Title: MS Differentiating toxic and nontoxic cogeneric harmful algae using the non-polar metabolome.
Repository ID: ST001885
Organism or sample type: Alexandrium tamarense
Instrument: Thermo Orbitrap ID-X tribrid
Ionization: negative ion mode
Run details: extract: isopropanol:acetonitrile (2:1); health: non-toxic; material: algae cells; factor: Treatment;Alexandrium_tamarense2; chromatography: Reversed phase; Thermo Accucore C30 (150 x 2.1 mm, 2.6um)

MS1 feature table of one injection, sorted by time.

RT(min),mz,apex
2.56,685.432,7.5e5
2.56,650.463,6.0e5
2.57,480.415,6.7e5
2.57,961.518,3.0e5
2.57,892.580,2.3e5
2.58,524.478,3.7e5
2.58,669.437,3.6e5
2.58,327.254,1.9e5
2.59,1041.504,6.6e5
2.59,709.433,5.8e5
2.59,963.488,3.7e5
2.59,733.562,2.0e5
2.61,498.425,1.3e6
2.61,581.351,7.0e5
2.61,529.366,5.8e5
2.61,869.575,4.6e5
2.61,651.446,2.8e5
2.61,741.589,2.6e5
2.61,367.322,6.0e5
2.61,421.369,5.9e5
2.61,459.362,4.9e5
2.61,823.631,4.4e5
2.61,705.458,3.4e5
2.61,425.327,2.4e5
2.61,1465.971,1.7e5
2.62,483.443,1.3e6
2.62,751.573,9.5e5
2.62,639.520,9.4e5
2.62,611.525,9.0e5
2.62,536.441,8.1e5
2.62,683.547,8.0e5
2.62,666.503,7.6e5
2.62,687.448,7.2e5
2.62,677.536,6.2e5
2.62,763.609,6.0e5
2.62,737.594,6.0e5
2.62,581.515,6.0e5
2.62,753.589,5.5e5
2.62,633.510,5.4e5
2.62,821.615,5.1e5
2.62,231.932,4.9e5
2.62,865.641,4.8e5
2.62,825.610,4.7e5
2.62,767.450,4.5e5
2.62,835.631,4.3e5
2.62,725.594,4.2e5
2.62,879.657,3.8e5
2.62,747.578,3.7e5
2.62,669.567,3.5e5
2.62,643.471,3.5e5
2.62,678.495,3.5e5
2.62,837.573,3.3e5
2.62,475.328,3.3e5
2.62,805.620,3.2e5
2.62,807.636,3.1e5
2.62,365.306,3.0e5
2.62,893.673,2.7e5
2.62,727.573,2.7e5
2.62,656.519,2.7e5
2.62,761.557,2.6e5
2.62,727.537,2.5e5
2.62,620.498,2.3e5
2.62,824.598,2.3e5
2.63,909.481,1.3e6
2.63,621.510,1.3e6
2.63,709.562,1.2e6
2.63,635.525,1.2e6
2.63,737.557,1.2e6
2.63,693.531,1.2e6
2.63,679.552,1.2e6
2.63,505.427,1.1e6
2.63,695.547,1.1e6
2.63,663.520,1.0e6
2.63,721.562,1.0e6
2.63,707.547,9.8e5
2.63,723.578,9.5e5
2.63,563.468,8.9e5
2.63,583.494,8.7e5
2.63,739.573,8.6e5
2.63,781.584,8.5e5
2.63,779.604,8.4e5
2.63,725.557,8.4e5
2.63,765.589,8.2e5
2.63,749.594,8.1e5
2.63,807.599,7.9e5
2.63,375.315,7.5e5
2.63,711.448,7.5e5
2.63,793.584,7.5e5
2.63,438.367,7.3e5
2.63,651.557,7.2e5
2.63,540.436,7.2e5
2.63,567.499,7.0e5
2.63,763.573,7.0e5
2.63,735.578,6.7e5
2.63,508.446,6.7e5
2.63,681.567,6.0e5
2.63,580.502,5.9e5
2.63,837.610,5.9e5
2.63,881.509,5.9e5
2.63,809.615,5.9e5
2.63,669.531,5.8e5
2.63,795.600,5.8e5
2.63,625.541,5.4e5
2.63,724.545,5.4e5
2.63,522.462,5.3e5
2.63,767.604,5.3e5
2.63,851.625,5.2e5
2.63,719.546,5.2e5
2.63,591.499,5.2e5
2.63,777.589,5.1e5
2.63,697.562,5.0e5
2.63,709.599,5.0e5
2.63,849.610,4.9e5
2.63,695.583,4.9e5
2.63,1014.535,4.8e5
2.63,793.620,4.8e5
2.63,781.620,4.3e5
2.63,441.395,4.2e5
2.63,797.615,4.2e5
2.63,805.584,4.1e5
2.63,647.525,3.9e5
2.63,712.545,3.9e5
2.63,694.571,3.9e5
2.63,613.504,3.8e5
2.63,885.516,3.8e5
2.63,531.420,3.7e5
2.63,573.428,3.6e5
2.63,837.646,3.4e5
2.63,575.468,3.4e5
2.63,883.591,3.3e5
2.63,839.626,3.3e5
2.63,769.584,3.3e5
2.63,853.641,3.2e5
2.63,736.545,3.1e5
2.63,825.646,3.0e5
2.63,773.440,3.0e5
2.63,637.431,3.0e5
2.63,675.520,2.9e5
2.63,895.652,2.8e5
2.63,692.555,2.8e5
2.63,699.542,2.8e5
2.63,535.474,2.7e5
2.63,877.641,2.7e5
2.63,867.657,2.6e5
2.64,587.408,6.6e5
2.64,711.578,4.0e5
2.65,255.233,4.8e5
2.65,992.522,3.6e5
2.65,656.456,3.1e5
2.66,755.475,5.2e5
2.66,1185.768,4.5e5
2.66,1911.081,2.3e5
2.66,698.566,1.9e5
2.67,1689.971,7.3e5
2.67,1089.511,4.3e5
2.67,597.390,3.2e5
2.67,902.549,3.0e5
2.67,927.634,2.7e5
2.68,929.527,9.2e5
2.68,783.436,3.6e5
2.68,883.468,3.1e5
2.69,465.305,4.2e5
2.69,447.276,2.0e5
2.69,672.488,1.9e5
2.70,479.339,5.5e5
2.70,281.249,5.0e5
2.70,891.657,3.0e5
2.70,588.411,1.8e5
2.71,1043.520,1.0e6
2.71,571.413,4.9e5
2.71,695.453,3.1e5
2.71,769.466,2.8e5
2.71,754.556,2.0e5
2.71,688.451,1.9e5
2.72,439.416,9.8e5
2.72,1303.670,5.3e5
2.72,1017.471,3.2e5
2.72,652.479,2.3e5
2.72,750.561,1.9e5
2.72,805.584,1.8e5
2.72,841.580,9.5e5
2.72,369.337,8.3e5
2.72,1022.658,6.6e5
2.72,719.453,6.3e5
2.72,623.393,5.7e5
2.72,522.381,4.8e5
2.72,774.516,4.3e5
2.72,853.478,4.0e5
2.72,527.396,3.5e5
2.72,1165.617,3.3e5
2.72,859.577,2.8e5
2.72,838.496,2.6e5
2.72,555.499,2.6e5
2.72,731.474,2.6e5
2.72,671.453,2.0e5
2.73,457.227,1.3e6
2.73,393.278,1.2e6
2.73,577.483,1.1e6
2.73,497.458,7.9e5
2.73,722.599,7.8e5
2.73,452.383,7.4e5
2.73,695.547,7.3e5
2.73,637.468,6.7e5
2.73,492.370,6.6e5
2.73,809.449,6.2e5
2.73,670.472,5.4e5
2.73,837.548,5.1e5
2.73,341.269,4.6e5
2.73,339.290,3.4e5
2.73,383.353,2.4e5
2.73,696.456,2.4e5
2.73,775.456,2.3e5
2.73,611.452,2.2e5
2.73,863.662,2.1e5
2.73,669.458,2.0e5
2.73,685.490,2.0e5
2.73,606.482,1.9e5
2.73,836.634,1.6e5
2.74,624.456,9.6e5
2.74,403.307,8.8e5
2.74,855.595,7.1e5
2.74,597.510,6.9e5
2.74,705.567,4.7e5
2.74,633.510,4.4e5
2.74,658.482,3.5e5
2.74,395.353,3.5e5
2.74,663.484,3.2e5
2.74,637.386,3.1e5
2.74,757.466,3.1e5
2.74,1045.530,2.9e5
2.74,668.519,2.7e5
2.74,764.613,2.4e5
2.74,795.636,2.4e5
2.74,587.444,2.4e5
2.74,493.391,2.4e5
2.74,785.452,2.4e5
2.74,696.514,2.1e5
2.74,587.431,2.0e5
2.74,661.541,1.7e5
2.74,811.630,1.7e5
2.74,791.641,1.6e5
2.75,885.483,1.1e6
2.75,738.457,1.0e6
2.75,787.464,8.0e5
2.75,653.536,6.6e5
2.75,1744.015,5.2e5
2.75,989.548,3.3e5
2.75,511.474,3.0e5
2.75,791.605,2.9e5
2.75,739.609,2.0e5
2.76,873.504,6.9e5
2.76,507.222,4.9e5
2.77,828.454,6.9e5
2.77,722.472,6.7e5
2.77,858.574,4.2e5
2.77,857.506,3.5e5
2.77,713.463,2.9e5
2.78,765.459,5.8e5
2.78,783.506,3.9e5
2.78,671.428,2.7e5
2.78,457.402,2.6e5
2.78,696.586,2.4e5
2.78,835.467,2.1e5
2.78,851.564,2.1e5
2.78,749.484,2.1e5
2.79,1768.016,7.6e5
2.79,173.435,4.5e5
2.79,1069.536,1.8e5
2.79,697.469,1.6e5
2.80,835.525,5.6e5
2.80,480.370,5.2e5
2.80,653.572,3.0e5
2.80,683.530,2.1e5
2.80,847.522,1.7e5
2.81,666.495,1.3e6
2.81,860.590,1.2e6
2.81,657.412,8.3e5
2.81,649.468,3.7e5
2.81,561.416,2.5e5
2.81,735.436,2.2e5
2.81,778.592,2.1e5
2.81,665.463,2.1e5
2.82,721.469,1.1e6
2.82,689.463,4.2e5
2.82,541.412,4.0e5
2.82,780.472,4.0e5
2.82,637.432,3.7e5
2.82,683.547,3.4e5
2.82,667.421,2.6e5
2.82,733.490,2.6e5
2.82,691.588,2.5e5
2.82,675.557,2.4e5
2.82,582.518,2.4e5
2.82,712.582,2.3e5
2.82,733.562,2.3e5
2.82,750.597,2.2e5
2.82,706.571,2.1e5
2.82,710.485,2.1e5
2.82,726.561,2.1e5
2.82,789.495,2.1e5
2.82,397.369,2.0e5
2.82,768.608,2.0e5
2.82,783.600,1.8e5
2.82,863.626,1.8e5
2.82,589.483,1.7e5
2.82,769.584,1.6e5
2.83,565.520,8.9e5
2.83,509.459,7.7e5
2.83,862.548,6.7e5
2.83,967.666,5.9e5
2.83,451.416,4.7e5
2.83,833.509,4.1e5
2.83,702.480,4.0e5
2.83,825.471,3.6e5
2.83,751.537,1.6e5
2.84,707.583,6.1e5
2.84,715.418,3.4e5
2.84,1771.030,3.2e5
2.84,725.593,2.4e5
2.84,766.629,1.9e5
2.84,727.500,1.8e5
2.84,634.469,5.0e5
2.84,725.439,2.6e5
2.84,756.527,2.1e5
2.84,907.689,2.1e5
2.84,669.514,1.8e5
2.85,1917.130,9.6e5
2.85,931.689,7.3e5
2.85,831.473,3.1e5
2.85,788.486,2.0e5
2.85,884.476,1.6e5
2.86,957.559,8.2e5
2.86,1726.041,5.0e5
2.86,590.445,3.0e5
2.86,1118.545,2.1e5
2.86,949.700,1.9e5
2.86,820.122,1.9e5
2.86,806.917,1.9e5
2.87,767.474,5.0e5
2.88,911.499,1.2e6
2.88,993.536,1.1e6
2.88,1916.124,6.2e5
2.88,830.470,6.1e5
2.88,839.564,5.2e5
2.88,563.431,4.1e5
2.88,861.483,4.0e5
2.88,1193.847,2.1e5
2.89,682.490,1.1e6
2.89,748.488,5.3e5
2.89,598.513,3.3e5
2.89,580.339,3.2e5
2.89,1117.542,3.1e5
2.89,724.501,3.0e5
2.89,868.486,2.1e5
2.89,794.588,1.9e5
2.89,715.479,1.9e5
2.89,654.576,1.7e5
2.89,695.428,1.6e5
2.90,521.459,1.2e6
2.90,723.484,1.0e6
2.90,1071.552,1.0e6
2.90,533.459,6.4e5
2.90,173.436,4.4e5
2.90,747.578,3.0e5
2.90,680.474,2.9e5
2.90,703.456,2.5e5
2.90,727.455,2.4e5
2.90,753.625,2.1e5
2.90,650.508,1.9e5
2.90,761.486,1.9e5
2.90,757.490,1.8e5
2.90,819.599,1.8e5
2.90,505.333,1.7e5
2.90,853.641,1.6e5
2.91,1027.564,4.1e5
2.91,589.447,2.3e5
2.91,625.386,2.2e5
2.91,662.464,2.0e5
2.92,747.484,1.1e6
2.92,639.447,7.6e5
2.92,563.504,7.1e5
2.92,596.497,5.9e5
2.92,669.437,3.8e5
2.92,669.531,2.4e5
2.92,664.451,2.0e5
2.92,605.478,1.7e5
2.93,723.484,8.8e5
2.93,765.589,3.6e5
2.93,950.600,2.6e5
2.93,733.563,1.8e5
2.94,611.525,7.0e5
2.94,493.427,6.8e5
2.94,867.559,5.6e5
2.94,463.416,3.4e5
2.94,787.467,2.8e5
2.94,871.509,2.3e5
2.94,579.535,2.1e5
2.94,683.474,1.6e5
2.95,898.627,1.1e6
2.95,823.569,9.2e5
